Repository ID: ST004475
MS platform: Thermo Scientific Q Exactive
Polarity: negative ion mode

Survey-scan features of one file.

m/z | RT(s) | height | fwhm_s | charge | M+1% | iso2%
294.862 | 574 | 3.3e4 | 12 | - | - | -
116.888 | 574 | 3.2e4 | 5 | - | - | -
99.926 | 575 | 2.5e5 | 5 | - | - | -
96.938 | 575 | 2.0e5 | 4 | - | - | -
179.884 | 575 | 1.3e5 | 12 | - | - | -
284.911 | 575 | 8.2e4 | 13 | - | - | -
138.971 | 575 | 4.9e4 | 69 | - | - | -
117.929 | 575 | 3.3e5 | 10 | - | - | -
118.927 | 575 | 7.6e4 | 6 | - | - | -
154.966 | 575 | 3.1e4 | 35 | - | - | -
100.926 | 575 | 2.9e4 | 18 | - | - | -
115.921 | 576 | 1.3e5 | 12 | - | - | -
196.983 | 576 | 1.0e5 | 12 | - | - | -
226.830 | 576 | 5.5e4 | 12 | - | - | -
114.020 | 576 | 4.9e4 | 12 | - | - | -
294.825 | 576 | 4.7e4 | 8 | - | - | -
184.955 | 576 | 4.1e4 | 11 | - | - | -
180.900 | 576 | 3.6e4 | 12 | - | - | -
114.934 | 576 | 1.4e5 | 11 | - | - | -
161.936 | 576 | 5.3e4 | 10 | - | - | -
159.939 | 577 | 1.7e5 | 14 | - | - | -
274.872 | 577 | 1.4e5 | 18 | - | - | -
216.854 | 577 | 7.2e4 | 9 | - | - | -
161.914 | 577 | 5.5e4 | 13 | - | - | -
352.890 | 577 | 4.7e4 | 26 | - | - | -
135.895 | 577 | 4.7e4 | 12 | - | - | -
388.053 | 577 | 4.5e4 | 8 | - | - | -
354.838 | 577 | 4.4e4 | 11 | - | - | -
312.172 | 577 | 4.2e4 | 49 | - | - | -
132.923 | 577 | 3.8e4 | 12 | - | - | -
122.966 | 577 | 3.3e4 | 9 | - | - | -
118.933 | 577 | 3.1e4 | 14 | - | - | -
196.886 | 578 | 1.7e5 | 11 | - | - | -
136.892 | 578 | 1.3e5 | 13 | - | - | -
174.934 | 578 | 6.8e4 | 11 | - | - | -
156.944 | 578 | 5.6e4 | 10 | - | - | -
744.083 | 578 | 2.9e5 | 6 | 1 | 27 | -
142.944 | 578 | 3.2e4 | 10 | - | - | -
842.059 | 578 | 3.2e4 | 4 | - | - | -
140.964 | 579 | 1.6e5 | 4 | - | - | -
142.925 | 579 | 3.4e4 | 10 | - | - | -
300.001 | 579 | 3.0e4 | 7 | - | - | -
323.028 | 580 | 4.3e4 | 5 | - | - | -
582.036 | 581 | 1.9e5 | 6 | 1 | 23 | -
292.020 | 581 | 1.4e5 | 6 | - | - | -
113.025 | 581 | 1.1e5 | 17 | - | - | -
175.025 | 581 | 7.1e4 | 8 | - | - | -
584.043 | 581 | 6.1e4 | 5 | - | - | -
105.955 | 581 | 3.5e4 | 7 | - | - | -
290.515 | 581 | 3.7e4 | 7 | - | - | -
265.042 | 582 | 1.4e5 | 8 | - | - | -
259.022 | 583 | 5.6e4 | 7 | - | - | -
176.943 | 584 | 3.1e4 | 41 | - | - | -
217.108 | 584 | 3.0e4 | 17 | - | - | -
254.959 | 585 | 9.4e4 | 39 | - | - | -
156.998 | 585 | 8.9e4 | 13 | - | - | -
312.464 | 587 | 6.6e4 | 8 | - | - | -
701.942 | 587 | 3.1e4 | 8 | - | - | -
252.490 | 587 | 1.9e5 | 9 | - | - | -
603.965 | 587 | 1.9e5 | 9 | 1 | 16 | -
527.970 | 587 | 1.8e5 | 11 | 1 | 11 | -
263.475 | 587 | 1.4e5 | 10 | 2 | 21 | -
625.947 | 587 | 9.6e4 | 10 | - | - | -
587.979 | 587 | 6.0e4 | 9 | - | - | -
723.924 | 587 | 3.7e4 | 11 | - | - | -
506.352 | 587 | 3.6e4 | 8 | - | - | -
140.963 | 588 | 1.7e5 | 5 | - | - | -
293.486 | 588 | 8.0e4 | 9 | 2 | 26 | -
505.622 | 588 | 3.3e4 | 10 | - | - | -
78.982 | 588 | 1.9e5 | 5 | - | - | -
141.071 | 588 | 1.6e5 | 5 | - | - | -
83.001 | 589 | 4.5e4 | 31 | - | - | -
156.998 | 590 | 8.0e4 | 7 | - | - | -
114.020 | 590 | 4.1e4 | 3 | - | - | -
273.002 | 591 | 1.2e5 | 7 | - | - | -
135.051 | 591 | 3.1e4 | 41 | - | - | -
402.011 | 591 | 7.9e4 | 9 | - | - | -
337.040 | 591 | 3.9e4 | 26 | - | - | -
254.913 | 592 | 3.5e5 | 44 | - | - | -
314.880 | 592 | 3.7e4 | 26 | - | - | -
105.955 | 592 | 3.2e4 | 8 | - | - | -
164.021 | 593 | 6.0e4 | 29 | - | - | -
298.931 | 593 | 5.7e4 | 140 | - | - | -
97.000 | 595 | 3.5e5 | 4 | - | - | -
140.963 | 596 | 1.8e5 | 7 | - | - | -
83.001 | 599 | 4.1e4 | 28 | - | - | -
179.038 | 600 | 1.8e5 | 65 | - | - | -
97.000 | 601 | 3.2e5 | 5 | - | - | -
294.993 | 601 | 2.4e5 | 32 | - | - | -
78.937 | 601 | 1.1e5 | 8 | - | - | -
105.955 | 601 | 3.2e4 | 9 | - | - | -
96.939 | 602 | 3.4e5 | 13 | - | - | -
156.998 | 602 | 8.0e4 | 4 | - | - | -
191.105 | 602 | 5.0e4 | 11 | - | - | -
97.000 | 603 | 2.6e5 | 6 | - | - | -
194.030 | 604 | 2.6e5 | 31 | - | - | -
122.985 | 605 | 1.4e5 | 27 | - | - | -
293.997 | 605 | 6.6e4 | 33 | - | - | -
234.914 | 606 | 3.3e4 | 42 | - | - | -
95.976 | 607 | 4.3e4 | 48 | - | - | -
